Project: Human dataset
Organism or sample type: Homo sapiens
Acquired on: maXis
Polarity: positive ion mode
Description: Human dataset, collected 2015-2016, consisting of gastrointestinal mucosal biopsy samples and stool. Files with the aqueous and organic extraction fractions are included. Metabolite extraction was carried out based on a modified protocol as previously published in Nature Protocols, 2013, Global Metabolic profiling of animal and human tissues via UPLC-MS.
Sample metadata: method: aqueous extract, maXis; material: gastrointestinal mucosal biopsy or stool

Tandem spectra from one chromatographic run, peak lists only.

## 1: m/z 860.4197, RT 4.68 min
110.0711 17
129.0999 24
159.0748 15
173.1283 14
185.0860 21
186.1246 14
187.0685 23
187.1011 26
188.1094 15
204.1283 20
211.1397 18
213.0828 48
229.1149 20
284.1562 18
300.1522 26
312.1517 23
344.1421 21
382.2411 19
413.1652 15
415.1710 45
416.1794 31
426.1915 34
427.1842 19
430.2189 28
487.2402 44
577.7769 100
578.2828 61
578.7793 16
616.2834 24
663.3218 30
663.8192 21
668.3022 14
668.3206 15
683.3492 15
725.3651 16
812.4095 18

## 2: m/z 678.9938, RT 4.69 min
120.0789 87
127.0824 19
129.0994 100
131.0783 24
136.0747 30
141.0990 19
155.0768 48
171.1100 21
173.1240 18
177.1022 18
186.1202 30
187.1047 48
195.0681 18
199.1016 22
201.0797 22
201.1201 24
207.1114 49
214.1144 21
217.0931 22
226.1503 33
233.1093 18
235.1030 48
244.1621 62
245.0792 18
245.1656 19
254.1461 19
258.1367 26
300.1622 17
323.1654 19
329.1395 18
330.1226 18
341.1765 18
367.1859 17
412.2088 26
446.2545 18
548.2674 18

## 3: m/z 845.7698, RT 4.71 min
110.0712 18
110.0942 17
129.1015 100
155.1155 17
187.0695 18
197.1272 18
199.1075 18
201.1218 23
204.1332 24
211.1441 23
213.0878 59
226.1515 21
228.1329 35
229.1571 24
233.0926 17
235.1083 23
254.1483 19
263.0982 35
272.1739 19
281.1401 22
284.1201 21
286.1413 17
300.1485 18
426.1933 20
430.2328 60
501.2698 35
502.2656 20
568.3116 20
571.2665 18
572.8116 17
584.7897 74
585.2956 30
586.2944 18
634.8211 20
635.3226 17
724.4075 17

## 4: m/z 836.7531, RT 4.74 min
110.0719 34
120.0797 32
129.1018 30
136.0735 27
141.1026 26
143.1187 42
147.1118 47
187.1069 54
200.1372 31
201.1234 89
204.1328 53
212.1037 34
213.0853 72
226.1557 50
227.1074 25
229.1167 84
279.1140 31
284.1222 30
300.1562 28
315.1680 25
325.1856 29
344.1435 100
357.1737 26
426.1977 38
443.2141 27
487.2493 99
488.2523 28
507.7149 37
556.2897 26
577.7869 54
578.2884 61
616.2917 55
627.3161 25
729.3775 30
812.4167 31
834.3902 34

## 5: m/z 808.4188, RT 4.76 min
110.0706 21
120.0816 17
129.1020 29
136.0752 16
155.0768 20
157.1327 40
159.0903 20
169.0977 17
171.1111 23
175.1192 22
185.1284 70
185.1629 32
186.1281 25
187.1072 14
187.1374 13
199.1047 34
201.1208 23
211.1474 15
229.1222 19
233.1592 14
243.1354 18
253.1871 20
298.2104 100
299.2122 17
300.1562 20
318.1633 73
328.1865 28
330.1774 17
348.1860 21
361.2168 33
397.2770 20
449.2430 22
465.2328 13
512.3014 33
570.3127 14
625.3905 22

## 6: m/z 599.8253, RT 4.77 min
102.0520 17
104.0516 30
110.0688 37
120.0800 28
127.0854 20
129.1022 100
130.0646 28
136.0744 25
143.1173 22
159.0906 32
169.1331 57
170.1361 19
171.1127 25
173.1269 38
175.1154 30
185.1273 26
187.0755 18
187.1078 35
187.1349 17
201.1266 41
202.1243 26
203.0644 31
213.0838 20
216.1281 19
217.1329 19
226.1179 21
229.1181 24
229.1550 41
230.1521 22
235.1051 18
244.1647 27
287.0943 21
312.1547 25
314.1761 18
341.2170 18
357.1759 18

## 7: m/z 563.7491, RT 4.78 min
101.0694 7
102.0510 6
110.0690 41
120.0770 30
121.0810 9
129.0993 14
135.0674 8
136.0719 49
155.0778 7
166.0550 15
173.1196 6
174.0857 10
176.1071 7
183.1051 6
192.0974 21
197.1244 7
201.1150 8
207.1170 15
212.1108 8
213.0813 7
235.1129 39
236.1168 8
237.1168 100
238.1191 11
251.1413 7
257.1332 16
265.1076 12
284.1399 7
285.1281 10
311.1323 7
382.1383 14
382.1729 15
400.1519 18
485.2259 7
497.1969 20
498.2003 9

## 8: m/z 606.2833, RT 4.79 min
110.0680 100
120.0768 47
129.0987 83
136.0723 56
155.0758 21
159.0872 15
166.0582 11
173.1228 25
183.1100 14
183.1447 14
187.1023 16
194.1219 10
195.0802 15
199.1024 11
199.1742 12
200.0985 11
200.1341 19
201.1184 14
207.1187 16
228.1266 12
233.1162 11
235.1133 41
236.1151 12
237.1172 37
240.1252 14
243.1223 13
257.1345 12
265.1110 27
282.1292 11
283.1329 13
285.1260 11
355.6639 12
476.7028 12
497.2018 15
498.2010 11
572.2712 13

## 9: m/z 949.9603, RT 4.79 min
110.0674 18
129.0984 67
136.0708 22
147.1078 22
173.0885 18
175.1118 24
200.1311 20
211.1360 31
213.0809 19
215.0972 18
228.1283 41
273.1321 16
287.1710 16
298.1695 16
301.1805 19
315.1479 19
339.1947 18
355.1837 18
517.2457 15
529.7386 17
535.3101 17
570.3058 20
622.0073 18
635.8005 19
704.3663 16
715.3051 18
715.8073 17
715.8250 19
733.3582 19
736.3597 17
771.8520 32
773.3526 16
829.3748 22
892.9309 18
940.9473 16
949.9578 100

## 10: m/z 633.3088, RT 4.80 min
102.0513 35
110.0678 35
120.0739 22
129.0984 100
130.0620 22
136.0708 46
143.1153 31
147.0725 28
147.1108 25
157.1272 30
159.0862 52
166.0556 27
171.0700 22
185.0885 24
186.1198 24
187.1028 27
199.1024 23
201.1184 50
203.0594 23
213.0798 61
215.1003 28
226.1494 24
227.0983 50
228.1284 21
232.1350 28
235.0978 25
237.1289 58
243.1255 21
244.1599 67
251.1430 22
350.2072 25
398.1642 21
416.2489 31
466.2160 20
515.7306 23
602.3054 30

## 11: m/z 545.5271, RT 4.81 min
110.0656 34
129.0958 64
130.0589 16
132.0741 21
141.0947 12
159.0833 100
160.0863 10
164.1097 12
166.0522 44
170.0510 32
171.1028 7
186.1143 41
187.0777 8
199.0967 12
209.1288 25
220.0966 36
223.1430 15
227.0907 19
237.1224 90
238.1261 15
240.1219 11
251.1359 18
267.1678 13
272.1589 7
285.1771 14
290.1450 9
350.2004 34
352.1791 10
355.1588 12
356.1273 12
372.1840 9
380.1730 8
451.2424 16
453.2408 7
471.2463 15
516.2856 17

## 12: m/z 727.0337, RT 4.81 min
110.0649 25
129.0953 54
132.0739 7
159.0827 34
164.1099 8
166.0527 47
171.1024 10
186.1148 30
198.0647 8
199.0990 12
209.1285 21
215.0930 9
220.0970 29
223.1435 12
227.0895 14
232.1183 9
237.1217 100
238.1247 16
240.1213 8
251.1370 17
285.1782 9
286.1593 7
350.2000 43
351.2068 10
352.1800 11
355.1564 7
356.1248 13
372.1834 13
380.1730 12
451.2424 22
459.2679 7
471.2446 8
472.2470 7
516.2864 15
517.2908 8
702.3575 14

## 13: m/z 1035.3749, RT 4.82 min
130.0452 5
147.1066 4
158.0373 13
185.1188 4
201.1129 5
231.0486 22
256.1532 7
257.1564 4
273.0572 17
284.1823 4
342.0726 10
360.0851 8
370.0673 6
388.0792 71
389.0805 13
426.1242 7
455.1521 5
473.1627 31
474.1647 5
483.1470 6
501.1563 67
502.1605 15
503.1603 4
554.1808 7
572.1899 100
573.1923 23
574.1957 6
643.2231 57
644.2256 23
645.2242 7
756.3003 30
757.3032 6
855.3651 12
856.3667 5
887.2579 5
1035.3770 14

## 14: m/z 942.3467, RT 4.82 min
147.1032 8
158.0371 14
159.0831 7
185.1214 7
201.1118 11
203.0562 10
231.0493 29
256.1509 15
273.0578 24
355.2157 7
360.0863 9
369.1088 13
370.0685 11
371.1686 9
388.0776 99
389.0798 17
455.1545 9
473.1622 39
474.1632 10
483.1449 8
500.1422 11
501.1574 100
502.1588 31
557.1603 10
572.1896 95
573.1982 28
574.1928 9
643.2246 71
644.2240 22
701.2050 13
756.2988 25
757.3020 14
815.2450 12
855.3635 20
930.2617 21
942.3503 9

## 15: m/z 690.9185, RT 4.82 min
129.0959 68
130.0431 42
143.0736 36
157.1245 30
158.0359 77
159.0677 35
169.0858 23
171.1397 33
185.0470 34
185.1181 62
185.1545 71
199.1327 25
201.1120 43
203.0534 32
211.1329 23
213.0768 25
213.1451 48
215.0912 26
217.0668 21
231.0492 100
237.1210 46
256.1514 60
257.1586 33
273.0560 68
344.1279 23
346.0749 21
371.1748 22
388.0763 80
415.1603 38
441.1724 21
455.1454 21
473.1649 23
486.1946 23
501.1591 34
601.9869 26
643.2197 22

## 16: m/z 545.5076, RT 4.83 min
110.0614 37
129.0909 79
130.0534 20
132.0693 15
141.0893 12
159.0774 100
160.0804 10
164.1032 12
166.0469 46
170.0461 28
186.1076 36
198.0589 8
199.0895 13
209.1216 26
214.1003 11
215.0843 11
220.0883 46
223.1346 14
227.0832 13
232.1094 10
237.1142 97
238.1177 13
240.1123 12
251.1282 21
267.1586 12
285.1668 12
343.1574 12
350.1874 31
351.1898 10
352.1675 10
355.1466 13
356.1141 11
372.1693 14
451.2277 21
471.2307 18
516.2682 20

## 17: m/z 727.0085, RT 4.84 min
110.0610 21
129.0914 43
145.0832 6
159.0781 30
164.1040 10
166.0462 42
169.0823 7
173.0754 10
186.1081 20
187.0926 7
199.0921 6
209.1226 18
213.0702 8
214.1013 10
215.0842 9
220.0887 22
227.0832 9
232.1094 11
233.1172 8
237.1133 100
238.1156 16
240.1129 13
251.1270 12
258.1206 8
286.1512 7
350.1880 26
352.1679 9
372.1704 11
451.2273 22
452.2268 11
471.2332 9
472.2245 6
484.1967 7
516.2690 19
702.3290 12
703.3315 11

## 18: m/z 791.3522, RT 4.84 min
110.0610 15
129.0909 32
159.0774 27
166.0466 38
173.0763 8
175.1037 7
186.1075 14
199.0911 6
209.1216 18
214.0997 7
220.0886 33
223.1349 8
227.0825 8
232.1199 7
237.1140 100
238.1169 7
240.1136 12
251.1277 13
272.1394 6
345.1939 6
350.1888 37
351.1904 7
352.1667 7
356.1142 8
372.1705 6
416.2238 15
451.2279 23
484.1995 7
546.7405 7
602.2717 14
659.2903 53
660.2933 18
682.3063 6
739.3449 7
758.3506 12
759.3472 9

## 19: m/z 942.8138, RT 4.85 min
136.0669 12
147.0994 12
158.0299 19
185.1527 11
199.0867 15
201.0711 12
230.0998 11
231.0413 20
237.1135 18
273.0498 42
286.1103 12
341.1920 15
342.0616 13
350.1890 13
355.2012 14
360.0763 13
369.0936 19
388.0659 99
389.0691 36
432.1753 16
473.1450 35
474.1501 12
501.1378 71
502.1461 18
557.1461 14
572.1741 100
573.1726 38
643.2037 61
644.2038 21
701.1848 15
756.2734 28
757.2888 11
815.2109 15
855.3439 16
930.2311 29
942.8162 11

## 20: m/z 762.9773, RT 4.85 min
110.0620 18
120.0700 100
121.0738 13
129.0913 50
136.0638 14
155.0679 10
155.1050 17
167.0715 12
185.0747 16
189.0670 13
201.1062 12
207.0968 15
208.0994 11
213.0695 29
226.1340 36
227.1586 18
229.1359 14
235.0909 11
249.1013 15
267.1250 72
284.1006 14
285.0953 12
286.1180 11
295.1175 23
296.1185 13
298.1148 10
316.1028 13
320.0963 24
329.0971 11
382.1504 11
383.1637 14
407.1196 11
471.2867 19
496.2547 11
628.2762 12
642.3373 12

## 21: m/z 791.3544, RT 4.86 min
110.0615 18
129.0911 33
159.0779 29
166.0468 46
173.0767 7
175.1041 6
186.1070 21
199.0901 6
209.1214 22
214.0998 7
220.0891 29
223.1357 8
227.0830 11
232.1205 8
237.1143 100
238.1167 14
240.1137 10
244.0743 6
251.1281 12
286.1507 6
350.1884 40
351.1916 8
352.1679 8
356.1147 13
372.1710 7
380.1604 8
416.2246 12
451.2269 22
452.2302 7
484.1980 8
546.7402 6
602.2730 12
659.2895 55
660.2928 18
758.3480 12
791.3530 9

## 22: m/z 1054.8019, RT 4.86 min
110.0620 6
129.0901 11
159.0776 10
166.0467 34
186.1052 8
209.1208 16
215.1202 5
220.0886 26
227.0826 4
232.1211 7
237.1140 100
238.1158 9
251.1284 4
345.2001 5
350.1880 57
351.1916 9
352.1717 6
356.1141 4
372.1729 5
380.1608 10
416.2260 5
423.2319 4
433.2179 6
434.2206 5
451.2276 41
452.2288 13
457.1558 4
484.1987 4
659.2897 11
739.3414 5
750.3317 4
758.3531 5
759.3521 4
887.3824 4
1002.3958 10
1054.8042 59

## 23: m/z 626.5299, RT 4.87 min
102.0441 11
110.0628 20
120.0692 12
129.0908 18
143.1064 9
147.0998 8
155.0713 8
158.0793 11
159.0773 12
166.0466 11
175.1048 7
186.1071 10
187.0555 9
201.1029 7
209.1186 13
214.0988 10
215.0881 9
220.0879 13
227.0825 7
232.1176 15
237.1126 28
240.1149 10
251.1276 8
258.1213 11
345.1951 8
350.1858 7
416.2253 17
417.2248 9
451.2243 7
478.9504 8
540.9666 13
602.2690 16
621.9704 12
622.9785 100
623.9786 68
624.9837 16

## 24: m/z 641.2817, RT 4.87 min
102.0454 14
110.0618 51
120.0707 24
129.0907 97
130.0538 21
143.1037 15
155.0655 15
157.1196 27
159.0779 95
164.1033 14
166.0460 64
170.0423 20
171.0987 17
173.0773 13
175.1038 18
185.1141 15
186.1090 18
187.1270 15
199.0905 14
201.1037 20
209.1204 36
215.1203 20
217.0632 16
220.0887 37
223.1356 22
227.0808 26
232.1217 23
237.1130 100
238.1147 19
240.1141 25
241.0588 14
251.1282 22
350.1892 39
352.1677 17
416.2255 22
451.2276 24

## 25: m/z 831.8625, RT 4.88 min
103.0479 32
112.0767 30
129.0911 96
142.1121 32
147.0952 29
159.0789 54
169.1192 29
172.0900 30
175.1002 35
185.0796 34
199.0932 29
201.1050 43
209.0772 28
213.0727 36
216.0795 29
220.0876 70
228.1138 47
232.1198 52
237.1134 100
240.1116 29
245.0586 32
251.0779 29
350.1884 50
426.1616 31
458.1970 39
525.1940 30
559.2426 45
561.2308 29
586.7332 31
602.2802 29
621.9783 36
623.2208 29
659.2880 78
741.3124 34
799.3182 31
829.8478 45

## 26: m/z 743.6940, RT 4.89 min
129.0969 45
131.0757 35
141.0950 14
159.0708 52
173.0835 22
175.1114 15
183.1042 19
186.1146 33
201.1136 33
213.1146 17
214.1092 12
232.1299 17
244.0846 11
245.0677 14
254.1391 28
258.1325 40
272.1507 13
286.1623 15
313.1369 19
315.1147 16
341.1663 29
342.1671 13
345.2075 16
359.1759 31
372.1859 23
412.2000 33
416.2428 27
417.2453 12
430.2077 29
471.2496 12
543.2879 24
545.2771 12
602.2969 28
659.3162 100
660.3184 45
661.3179 11

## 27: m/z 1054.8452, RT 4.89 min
129.0959 11
159.0847 15
164.1109 12
166.0531 34
186.1156 8
209.1291 11
215.1333 7
220.0983 17
229.1150 6
233.1250 7
237.1230 100
238.1261 18
251.1406 9
336.1494 8
341.1697 7
345.2123 8
350.2031 56
351.2060 25
352.1898 8
380.1759 20
403.0979 6
416.2423 12
433.2352 17
451.2448 47
452.2480 14
453.2439 7
621.9929 7
659.3142 14
682.8336 9
722.3439 14
725.3649 8
750.3497 8
750.8572 7
775.3856 6
973.9977 7
1054.8500 26

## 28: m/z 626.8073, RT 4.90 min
110.0654 19
120.0761 18
129.0959 23
130.0605 9
131.0745 7
155.1077 9
159.0816 19
166.0552 10
167.0725 10
173.0838 11
186.1150 10
187.0988 9
201.1111 13
209.0796 8
209.1272 7
213.0817 8
214.1060 7
215.1030 8
220.0989 8
229.1057 10
232.1316 11
233.0845 9
237.1246 9
241.0760 7
244.0824 9
244.1524 7
245.0647 9
269.1552 8
284.1063 7
312.1323 7
350.2008 7
352.1761 9
541.9904 9
623.0025 40
624.0032 100
625.0040 19

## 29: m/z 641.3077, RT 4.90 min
110.0654 12
129.0965 15
130.0596 7
136.0695 15
157.1257 10
159.0841 17
166.0526 11
171.1418 16
173.0856 7
175.1108 14
185.1169 7
187.0646 7
187.0972 7
199.1339 8
199.1709 71
200.1741 17
211.1316 7
213.0758 9
213.1502 10
220.0981 7
227.1644 100
228.1672 18
237.1237 18
240.1201 8
256.1298 9
284.1239 9
286.1321 6
303.1624 9
326.2293 21
327.2322 11
344.1661 11
377.2119 7
387.1777 8
404.2118 8
470.2357 8
601.9846 7

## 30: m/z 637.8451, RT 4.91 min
125.0667 3
129.0978 4
136.0706 17
159.0850 7
171.1430 13
175.1132 11
185.1580 5
199.1377 13
199.1734 82
200.1765 9
213.1525 11
227.1672 100
228.1698 13
230.1048 5
235.1346 5
256.1340 11
261.1149 3
263.1284 5
277.1446 3
281.2125 3
284.1297 10
286.1417 4
303.1658 5
312.2157 4
326.2325 27
327.2351 5
344.1721 10
344.6712 6
362.1959 4
385.1722 4
387.1854 5
397.3034 3
404.2101 5
425.2971 5
425.6999 4
590.2839 7

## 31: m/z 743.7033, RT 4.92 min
129.0969 38
131.0759 31
132.0749 10
159.0820 45
169.0903 12
173.0872 13
175.1130 13
183.1065 20
186.1174 31
201.0789 12
201.1156 26
214.1113 18
217.0753 11
232.1336 13
244.0844 16
245.0681 13
254.1404 18
258.1367 41
272.1522 15
313.1396 20
341.1702 32
344.1356 23
372.1946 15
399.2158 10
412.2048 30
415.1632 12
416.2458 20
428.2025 11
430.2151 18
471.2526 12
486.2005 14
543.2961 12
599.2784 13
602.3053 22
659.3229 100
660.3234 34

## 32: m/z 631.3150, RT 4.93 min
102.0509 20
110.0669 30
129.0976 46
130.0603 13
141.0973 12
159.0860 71
166.0550 45
173.0853 12
175.1136 11
183.1060 12
186.1178 28
187.0641 16
201.0796 12
209.1314 21
213.0791 12
214.1099 17
215.1048 19
220.0992 22
227.0939 10
232.1320 26
237.1262 100
238.1289 17
240.1268 11
244.0841 25
251.1420 13
272.1645 13
315.1194 14
345.2113 17
350.2064 49
351.2083 10
352.1835 10
356.1328 15
372.1908 10
416.2468 34
451.2498 25
602.3040 16

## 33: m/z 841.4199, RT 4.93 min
101.0682 25
110.0666 48
129.0977 53
136.0696 41
159.0857 48
166.0549 69
169.0860 24
199.1007 31
201.1150 33
209.1309 47
220.0965 64
227.1640 25
229.1127 36
235.1010 30
237.1253 100
243.0981 25
245.0660 41
247.1219 27
301.1541 26
325.1368 28
327.1672 26
350.2053 34
356.1391 25
371.6854 28
430.2391 26
451.2484 37
453.2439 27
458.1360 36
481.2765 25
494.2349 27
556.3017 25
582.2945 30
596.3091 29
622.0147 29
790.4205 25
839.4042 27

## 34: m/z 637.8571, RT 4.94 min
120.0786 5
125.0686 5
129.0997 7
136.0728 16
158.0895 5
159.0879 7
171.1465 19
175.1156 15
185.1615 10
199.1403 15
199.1770 94
200.1796 8
213.1553 11
221.1243 5
227.1717 100
228.1745 14
230.1085 6
235.1410 6
256.1403 11
261.1208 4
263.1348 7
277.1515 6
284.1353 14
286.1433 8
312.2236 6
326.2378 42
327.2412 6
344.1756 9
367.1662 5
376.2149 4
385.1793 5
387.1953 8
404.2202 6
425.3043 7
425.7071 4
590.2884 7

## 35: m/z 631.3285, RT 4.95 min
102.0532 21
110.0690 33
127.0860 14
129.0998 55
136.0727 23
157.1294 17
159.0887 75
166.0605 37
170.0568 20
175.1144 29
183.1108 17
186.1203 33
187.0690 18
201.1210 15
209.1372 22
214.1140 16
215.1071 15
215.1366 15
220.1039 42
223.1501 14
227.0990 14
237.1299 100
244.0898 14
245.0736 16
251.1454 16
260.1351 15
328.1888 20
345.2171 29
350.2130 45
351.2119 15
352.1902 17
356.1411 19
416.2522 25
417.2532 18
451.2580 25
602.3100 24

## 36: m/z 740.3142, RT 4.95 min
110.0693 39
129.1000 100
171.1073 32
173.1218 31
187.0702 28
199.0702 30
203.1263 42
212.1016 29
215.1362 37
217.1322 44
226.1520 32
227.1541 32
229.1132 36
244.1882 27
245.1247 61
256.1637 32
272.1587 32
316.1523 27
328.1205 37
329.1758 28
344.1411 34
355.2291 37
371.1850 30
373.1256 35
411.2240 30
415.1759 64
416.1768 37
428.1909 27
429.2159 29
441.2023 36
441.2451 30
459.2554 34
486.2080 99
599.2935 29
606.2941 30
659.3396 36

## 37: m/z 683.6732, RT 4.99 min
120.0803 100
121.0830 13
129.1026 12
141.0648 11
157.1333 11
159.0767 25
172.0708 11
175.1175 40
183.1117 11
187.0718 23
201.1217 18
207.1136 34
208.1134 9
219.1115 13
229.0920 11
229.1173 13
235.1067 15
244.0938 9
244.1665 13
254.1481 13
271.1755 14
284.1241 9
297.1552 9
341.1082 11
358.1339 12
359.2375 20
371.1165 9
385.2217 9
416.1381 11
446.2703 37
447.2720 15
473.1644 10
503.2718 9
544.1959 10
546.2705 9
616.3758 33

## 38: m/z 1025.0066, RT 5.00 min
120.0815 23
159.0750 25
175.1183 50
187.0680 31
243.1134 27
267.1476 27
288.1995 25
295.1422 23
302.1002 22
359.2402 30
415.1690 23
433.1662 42
446.2684 51
526.1867 23
527.1708 28
544.1974 53
616.3713 33
642.1993 57
657.2787 27
659.2235 28
730.4152 25
755.2859 41
772.3076 36
773.3098 27
787.4404 100
788.4454 31
825.3401 22
826.3156 30
843.3441 56
844.3514 25
858.4774 53
859.4777 29
956.4301 39
1005.5481 40
1006.5438 32
1025.0076 85

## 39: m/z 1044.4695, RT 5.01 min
175.1183 34
230.0769 26
243.1064 34
244.1661 21
340.1213 20
358.1342 100
358.2077 25
375.1620 27
463.2603 20
469.1613 22
473.1607 38
486.1896 43
549.2990 45
583.2059 31
584.2001 26
601.2199 42
602.2235 34
620.3337 63
621.3364 20
731.2653 36
735.3457 24
748.2881 41
791.3322 30
801.3082 23
819.3185 42
820.3261 26
864.4031 40
865.4045 21
890.4022 20
901.3687 21
902.3955 20
918.3941 29
935.4447 61
936.4557 33
1041.9597 20
1044.4692 47

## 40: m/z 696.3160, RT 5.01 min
110.0709 16
115.0844 28
120.0805 100
121.0832 19
129.1027 25
136.0740 18
159.0775 11
159.0919 15
159.1134 16
175.1191 35
183.1492 12
185.1279 10
187.1078 18
198.0832 11
199.0682 10
201.1233 17
207.1106 31
213.0877 21
226.0789 12
228.1022 11
229.1204 14
235.1064 21
245.1668 11
267.1492 14
295.1442 16
358.1356 13
375.2316 11
387.1546 11
429.1690 11
473.1594 12
506.1935 11
549.2983 22
550.2939 12
563.2311 11
584.1885 11
620.3368 39
